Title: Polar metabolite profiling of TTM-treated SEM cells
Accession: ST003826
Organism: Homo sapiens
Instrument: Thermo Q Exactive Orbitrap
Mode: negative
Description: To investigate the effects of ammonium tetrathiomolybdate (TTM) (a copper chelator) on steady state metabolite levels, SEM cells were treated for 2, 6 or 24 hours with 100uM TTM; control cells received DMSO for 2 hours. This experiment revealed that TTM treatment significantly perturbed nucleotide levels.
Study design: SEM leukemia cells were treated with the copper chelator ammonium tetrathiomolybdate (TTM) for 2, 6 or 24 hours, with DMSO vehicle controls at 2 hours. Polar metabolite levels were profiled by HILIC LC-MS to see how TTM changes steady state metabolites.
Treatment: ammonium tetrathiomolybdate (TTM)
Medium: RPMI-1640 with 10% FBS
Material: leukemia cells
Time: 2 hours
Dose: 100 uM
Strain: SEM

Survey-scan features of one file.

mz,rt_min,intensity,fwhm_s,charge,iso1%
320.068,7.78,5.0e5,28,-,-
214.035,7.78,4.9e5,24,-,-
193.007,7.78,4.8e5,29,-,-
479.084,7.78,4.5e5,12,-,-
290.087,7.78,4.5e5,25,-,-
348.054,7.78,4.3e5,9,-,-
111.020,7.78,4.0e5,18,-,-
199.072,7.78,3.4e5,12,-,-
285.009,7.78,3.0e5,8,-,-
445.079,7.78,3.0e5,10,-,-
191.032,7.78,2.6e5,16,-,-
361.058,7.80,9.5e5,21,-,-
359.079,7.80,4.8e5,7,-,-
298.056,7.80,4.4e5,25,-,-
120.070,7.80,3.7e5,18,-,-
185.986,7.80,3.4e5,12,-,-
405.066,7.80,2.9e5,8,-,-
291.071,7.81,3.4e6,24,1,12
162.040,7.81,2.2e6,47,-,-
362.053,7.81,1.7e6,10,-,-
364.068,7.81,1.4e6,10,-,-
376.049,7.81,1.4e6,8,-,-
213.981,7.81,8.8e5,14,-,-
323.078,7.81,8.5e5,20,-,-
183.029,7.81,6.4e5,15,-,-
463.089,7.81,5.6e5,20,-,-
129.055,7.81,5.1e5,44,-,-
421.078,7.81,4.9e5,10,-,-
126.019,7.81,4.6e5,28,-,-
304.066,7.81,3.6e5,5,-,-
373.058,7.81,3.4e5,9,-,-
96.009,7.81,3.0e5,16,-,-
394.079,7.83,3.5e6,8,1,22
229.958,7.83,3.4e6,17,-,-
363.074,7.83,1.4e6,12,-,-
379.068,7.83,1.2e6,17,-,-
395.063,7.83,7.1e5,9,-,-
435.058,7.83,7.0e5,10,-,-
141.019,7.83,6.1e5,28,-,-
432.106,7.83,5.9e5,6,-,-
